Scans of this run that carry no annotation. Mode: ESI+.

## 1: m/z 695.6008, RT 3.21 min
tall [> 20 %]: m/z 695.6074 580.5614 580.5291 351.3111
medium [5–20 %]: m/z 580.5485

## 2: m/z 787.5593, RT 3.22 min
tall [> 20 %]: m/z 787.5626 727.5255 443.2682
medium [5–20 %]: m/z 727.5659 401.2500 397.3016 383.2463 309.2106
short [≤ 5 %]: m/z 367.2811

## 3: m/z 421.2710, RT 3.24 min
tall [> 20 %]: m/z 421.2743 338.9713 338.9525 169.0228
medium [5–20 %]: m/z 256.9730 113.0020 89.1205

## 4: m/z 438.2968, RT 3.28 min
tall [> 20 %]: m/z 438.2967 421.2720 169.0225
medium [5–20 %]: m/z 113.0024

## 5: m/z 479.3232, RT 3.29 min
tall [> 20 %]: m/z 89.1141 88.1135 59.0734 59.0627

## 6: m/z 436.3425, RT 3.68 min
tall [> 20 %]: m/z 436.3462 149.0256
medium [5–20 %]: m/z 391.2913
short [≤ 5 %]: m/z 271.9705

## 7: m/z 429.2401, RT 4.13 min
tall [> 20 %]: m/z 429.2378
short [≤ 5 %]: m/z 214.9586

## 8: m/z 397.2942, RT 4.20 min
tall [> 20 %]: m/z 338.9860 338.3459 336.9841 308.9498 292.9984 285.1742 276.9243 274.9541 256.9588
medium [5–20 %]: m/z 336.9271 336.9064 292.9501 258.9393 173.0462 155.0340

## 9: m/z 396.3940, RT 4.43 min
tall [> 20 %]: m/z 396.3934 59.0626
medium [5–20 %]: m/z 88.1120

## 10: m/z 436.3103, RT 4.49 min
tall [> 20 %]: m/z 419.3179 391.3086 391.2855 376.2956 271.9758 149.0231
medium [5–20 %]: m/z 332.0176 315.9185 279.1618 261.1608 227.1956 222.9164 128.9509
short [≤ 5 %]: m/z 222.8068 98.9773

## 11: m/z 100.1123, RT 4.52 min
tall [> 20 %]: m/z 100.1142 83.0874 55.0574

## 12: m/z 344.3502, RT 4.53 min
tall [> 20 %]: m/z 344.3489 327.0787 327.0092 251.0003 174.9907 98.9853
medium [5–20 %]: m/z 215.0294
short [≤ 5 %]: m/z 326.0413

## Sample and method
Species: Rattus norvegicus
Run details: run type: standard; method: positive mode; material: lipid standards
Data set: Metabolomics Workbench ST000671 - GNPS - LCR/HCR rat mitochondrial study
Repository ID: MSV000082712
